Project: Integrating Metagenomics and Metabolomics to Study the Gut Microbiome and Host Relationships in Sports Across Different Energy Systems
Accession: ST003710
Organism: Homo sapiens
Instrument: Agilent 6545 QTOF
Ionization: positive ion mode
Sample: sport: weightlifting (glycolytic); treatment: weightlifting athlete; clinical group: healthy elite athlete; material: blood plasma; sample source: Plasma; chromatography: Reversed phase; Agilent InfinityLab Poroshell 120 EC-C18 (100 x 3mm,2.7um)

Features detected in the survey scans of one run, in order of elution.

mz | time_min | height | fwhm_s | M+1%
344.352 | 11.51 | 1.8e3 | 5 | -
569.432 | 11.51 | 1.3e3 | 9 | -
102.947 | 11.53 | 1.4e3 | 11 | -
195.121 | 11.53 | 1.4e3 | 21 | -
119.086 | 11.55 | 2.2e3 | 10 | -
568.429 | 11.55 | 1.9e3 | 13 | -
212.238 | 11.56 | 1.4e3 | 25 | -
141.114 | 11.56 | 1.4e3 | 9 | -
211.133 | 11.58 | 4.2e3 | 5 | -
191.086 | 11.58 | 3.8e3 | 4 | -
230.248 | 11.58 | 1.2e3 | 10 | -
115.964 | 11.58 | 1.2e3 | 7 | -
504.309 | 11.60 | 8.0e3 | 5 | 22
338.343 | 11.60 | 4.2e3 | 15 | -
112.099 | 11.60 | 1.6e3 | 13 | -
279.232 | 11.61 | 1.5e3 | 17 | -
566.306 | 11.63 | 2.3e3 | 10 | -
193.122 | 11.63 | 1.3e3 | 6 | -
459.249 | 11.64 | 7.5e3 | 9 | -
1047.596 | 11.64 | 4.1e3 | 6 | -
314.278 | 11.64 | 2.8e3 | 11 | -
599.267 | 11.64 | 2.3e3 | 7 | -
842.345 | 11.64 | 2.1e3 | 9 | -
597.266 | 11.64 | 2.1e3 | 9 | -
592.264 | 11.64 | 1.6e3 | 7 | -
599.441 | 11.66 | 8.2e3 | 5 | 40
515.314 | 11.66 | 7.5e3 | 6 | 67
507.325 | 11.66 | 6.2e3 | 5 | 64
1010.646 | 11.66 | 6.1e3 | 5 | 91
762.979 | 11.66 | 5.9e3 | 6 | 98
1091.598 | 11.66 | 4.5e3 | 6 | 72
166.063 | 11.66 | 3.8e3 | 5 | -
1065.686 | 11.66 | 3.1e3 | 8 | 59
897.692 | 11.66 | 3.1e3 | 4 | -
567.263 | 11.66 | 2.9e3 | 6 | -
312.030 | 11.66 | 2.8e3 | 5 | -
508.823 | 11.66 | 2.7e3 | 5 | -
240.100 | 11.66 | 2.2e3 | 5 | -
1017.131 | 11.66 | 2.0e3 | 5 | -
267.647 | 11.66 | 2.0e3 | 8 | -
366.663 | 11.66 | 1.7e3 | 4 | -
237.992 | 11.66 | 1.4e3 | 4 | -
352.187 | 11.66 | 1.4e3 | 4 | -
593.264 | 11.66 | 1.4e3 | 7 | -
1043.588 | 11.66 | 1.3e3 | 6 | -
402.357 | 11.68 | 8.6e3 | 9 | 32
570.356 | 11.68 | 5.5e3 | 5 | -
1043.136 | 11.68 | 4.1e3 | 4 | 177
1014.156 | 11.68 | 3.7e3 | 5 | 66
314.030 | 11.68 | 3.5e3 | 6 | -
1045.141 | 11.68 | 2.9e3 | 5 | 59
795.975 | 11.68 | 2.2e3 | 4 | 75
444.369 | 11.68 | 1.8e3 | 8 | -
780.991 | 11.68 | 1.5e3 | 5 | 109
311.033 | 11.68 | 1.5e3 | 5 | -
772.518 | 11.68 | 1.3e3 | 5 | -
1063.671 | 11.69 | 5.5e3 | 5 | 50
841.342 | 11.69 | 5.2e3 | 8 | -
754.990 | 11.69 | 5.1e3 | 6 | 98
580.293 | 11.69 | 3.8e3 | 8 | 35
552.261 | 11.69 | 3.4e3 | 8 | 49
1027.665 | 11.69 | 3.2e3 | 4 | 113
613.420 | 11.69 | 3.0e3 | 7 | 47
1048.597 | 11.69 | 2.7e3 | 6 | 64
765.984 | 11.69 | 2.7e3 | 7 | 96
1094.602 | 11.69 | 2.4e3 | 5 | 56
782.958 | 11.69 | 2.1e3 | 6 | 63
1030.120 | 11.69 | 1.8e3 | 5 | -
569.341 | 11.69 | 1.6e3 | 9 | -
316.026 | 11.69 | 1.4e3 | 7 | -
596.263 | 11.71 | 8.6e3 | 8 | -
538.309 | 11.71 | 8.6e3 | 10 | 30
1080.563 | 11.71 | 8.5e3 | 4 | 74
508.339 | 11.71 | 6.4e3 | 4 | -
339.290 | 11.71 | 5.7e3 | 5 | -
1074.597 | 11.71 | 4.8e3 | 6 | 63
598.266 | 11.71 | 3.9e3 | 9 | -
1036.643 | 11.71 | 3.3e3 | 7 | 39
591.264 | 11.71 | 3.0e3 | 8 | -
1065.650 | 11.71 | 2.5e3 | 7 | 85
600.263 | 11.71 | 2.5e3 | 7 | -
475.225 | 11.71 | 1.5e3 | 7 | -
578.257 | 11.71 | 1.5e3 | 12 | -
830.493 | 11.71 | 1.3e3 | 7 | -
1039.670 | 11.71 | 1.3e3 | 10 | -
663.244 | 11.73 | 3.7e3 | 6 | 38
579.262 | 11.73 | 2.6e3 | 6 | 44
564.316 | 11.73 | 2.4e3 | 8 | -
340.293 | 11.73 | 2.4e3 | 3 | -
85.942 | 11.73 | 2.0e3 | 7 | -
533.787 | 11.73 | 1.9e3 | 8 | -
608.294 | 11.73 | 1.2e3 | 6 | -
585.228 | 11.74 | 4.8e3 | 7 | 45
634.292 | 11.74 | 4.2e3 | 6 | 32
618.248 | 11.74 | 3.6e3 | 8 | -
341.270 | 11.74 | 3.6e3 | 4 | -
606.299 | 11.74 | 3.2e3 | 6 | -
645.183 | 11.74 | 2.4e3 | 3 | -
653.217 | 11.74 | 2.3e3 | 5 | -
601.247 | 11.74 | 2.3e3 | 6 | -
643.186 | 11.74 | 2.2e3 | 4 | -
540.366 | 11.74 | 2.2e3 | 4 | -
616.288 | 11.74 | 1.8e3 | 4 | -
230.249 | 11.74 | 1.5e3 | 13 | -
1070.598 | 11.74 | 1.3e3 | 11 | 63
780.591 | 11.76 | 1.3e3 | 7 | -
568.338 | 11.78 | 4.8e3 | 10 | -
704.516 | 11.78 | 2.3e3 | 8 | -
584.312 | 11.78 | 1.9e3 | 8 | -
235.206 | 11.78 | 1.4e3 | 17 | -
106.992 | 11.78 | 1.3e3 | 7 | -
748.542 | 11.78 | 1.2e3 | 11 | -
96.938 | 11.78 | 1.2e3 | 13 | -
1043.704 | 11.79 | 6.7e3 | 4 | -
621.274 | 11.79 | 6.3e3 | 5 | 42
528.309 | 11.79 | 5.9e3 | 5 | 30
185.078 | 11.79 | 4.2e3 | 5 | -
564.325 | 11.79 | 4.0e3 | 5 | -
504.345 | 11.79 | 3.9e3 | 6 | -
644.264 | 11.79 | 3.7e3 | 5 | 54
660.489 | 11.79 | 2.7e3 | 8 | 34
605.278 | 11.79 | 2.4e3 | 5 | -
1041.647 | 11.79 | 2.2e3 | 5 | 51
286.311 | 11.79 | 2.2e3 | 4 | -
485.265 | 11.79 | 2.1e3 | 3 | -
660.308 | 11.79 | 1.8e3 | 5 | -
534.352 | 11.79 | 1.7e3 | 5 | -
642.302 | 11.79 | 1.6e3 | 4 | -
632.312 | 11.79 | 1.6e3 | 4 | -
867.358 | 11.79 | 1.6e3 | 5 | -
831.334 | 11.79 | 1.3e3 | 4 | -
626.278 | 11.79 | 1.3e3 | 5 | -
619.280 | 11.79 | 1.3e3 | 6 | -
660.237 | 11.79 | 1.2e3 | 5 | -
240.269 | 11.81 | 5.2e3 | 4 | -
611.245 | 11.81 | 3.7e3 | 5 | 46
624.280 | 11.81 | 2.3e3 | 5 | -
333.369 | 11.81 | 2.1e3 | 5 | -
689.260 | 11.81 | 2.0e3 | 4 | -
85.943 | 11.81 | 1.8e3 | 7 | -
796.526 | 11.81 | 1.7e3 | 9 | 49
590.330 | 11.81 | 1.7e3 | 5 | -
604.271 | 11.81 | 1.6e3 | 5 | -
768.556 | 11.81 | 1.3e3 | 12 | -
95.086 | 11.81 | 1.2e3 | 16 | -
616.463 | 11.83 | 2.9e3 | 10 | 45
221.117 | 11.83 | 2.1e3 | 4 | -
572.436 | 11.84 | 2.6e3 | 7 | 40
316.285 | 11.84 | 2.2e3 | 4 | -
105.070 | 11.84 | 1.7e3 | 14 | -
93.956 | 11.84 | 1.3e3 | 18 | -
592.337 | 11.86 | 3.8e3 | 4 | -
528.411 | 11.86 | 3.1e3 | 10 | 34
133.102 | 11.86 | 1.5e3 | 5 | -
161.096 | 11.88 | 8.3e3 | 5 | -
333.147 | 11.88 | 5.8e3 | 4 | -
484.384 | 11.88 | 2.9e3 | 6 | 42
332.367 | 11.88 | 2.7e3 | 10 | -
394.330 | 11.88 | 1.8e3 | 4 | -
311.164 | 11.88 | 1.6e3 | 6 | -
335.281 | 11.88 | 1.4e3 | 11 | -
581.309 | 11.89 | 4.0e3 | 7 | 33
440.357 | 11.89 | 2.6e3 | 6 | -
569.432 | 11.89 | 1.6e3 | 15 | -
256.301 | 11.89 | 1.2e3 | 12 | -
113.964 | 11.89 | 1.2e3 | 27 | -
283.264 | 11.93 | 1.7e3 | 7 | -
122.055 | 11.93 | 1.5e3 | 8 | -
149.060 | 11.93 | 1.3e3 | 9 | -
440.314 | 11.94 | 4.9e3 | 3 | -
568.428 | 11.94 | 2.3e3 | 17 | -
447.346 | 11.94 | 2.1e3 | 8 | -
121.072 | 11.94 | 1.3e3 | 32 | -
465.357 | 11.94 | 1.2e3 | 6 | -
279.231 | 11.94 | 1.2e3 | 13 | -
428.374 | 11.96 | 7.1e3 | 3 | 30
327.338 | 11.96 | 2.4e3 | 4 | -
117.935 | 11.96 | 1.2e3 | 18 | -
502.290 | 11.97 | 5.0e3 | 4 | 33
462.298 | 11.97 | 2.7e3 | 4 | -
536.228 | 11.97 | 2.0e3 | 4 | -
308.295 | 11.97 | 1.7e3 | 4 | -
207.175 | 11.97 | 1.7e3 | 6 | -
804.553 | 11.99 | 7.4e3 | 6 | -
645.266 | 11.99 | 2.3e3 | 8 | 47
669.203 | 11.99 | 2.1e3 | 5 | -
1001.657 | 11.99 | 1.8e3 | 5 | -
644.458 | 11.99 | 1.5e3 | 19 | -
579.226 | 11.99 | 1.3e3 | 4 | -
660.307 | 12.01 | 3.8e3 | 5 | 44
367.284 | 12.01 | 2.8e3 | 4 | -
689.261 | 12.01 | 2.1e3 | 11 | -
634.309 | 12.01 | 1.2e3 | 11 | -
572.372 | 12.02 | 8.2e3 | 5 | 39
102.091 | 12.02 | 2.1e3 | 14 | -
556.406 | 12.02 | 1.3e3 | 14 | -
688.485 | 12.02 | 1.2e3 | 20 | -
1026.694 | 12.04 | 3.8e3 | 4 | -
258.110 | 12.04 | 3.5e3 | 5 | -
617.279 | 12.04 | 2.8e3 | 8 | 51
